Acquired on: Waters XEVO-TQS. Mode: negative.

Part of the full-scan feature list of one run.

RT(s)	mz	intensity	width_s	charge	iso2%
423	270.482	5.8e6	18	-	-
423	94.744	5.8e6	16	-	-
423	270.803	5.8e6	18	-	-
423	116.192	5.8e6	16	-	-
423	368.812	5.4e6	13	-	-
423	270.739	5.3e6	16	-	-
423	115.872	5.2e6	16	-	-
423	270.546	5.2e6	16	-	-
423	253.454	5.2e6	16	-	-
423	270.867	5.2e6	16	-	-
423	230.535	5.1e6	13	-	-
423	95.000	5.0e6	16	-	-
423	368.492	4.9e6	16	-	-
423	94.872	4.8e6	24	-	-
423	95.064	4.8e6	32	-	-
423	94.616	4.7e6	18	-	-
423	271.059	4.7e6	16	-	-
423	270.611	4.6e6	11	-	-
423	270.931	4.6e6	13	-	-
423	270.995	4.6e6	16	-	-
423	268.818	4.4e6	21	-	-
423	131.302	4.4e6	8	-	-
423	368.748	4.4e6	13	-	-
423	368.876	4.2e6	13	-	-
423	270.418	4.2e6	13	-	-
423	369.004	4.2e6	13	-	-
423	268.754	4.0e6	18	-	-
423	271.187	4.0e6	16	-	-
423	271.123	4.0e6	16	-	-
423	369.132	3.9e6	13	-	-
423	368.940	3.9e6	13	-	-
423	385.008	3.9e6	13	-	-
423	253.838	3.8e6	13	-	-
423	95.192	3.7e6	21	-	-
423	268.626	3.7e6	13	-	-
423	390.833	3.7e6	21	-	-
423	192.443	3.7e6	13	-	-
423	254.222	3.7e6	8	-	-
423	291.096	3.6e6	13	-	-
423	291.032	3.6e6	13	-	-
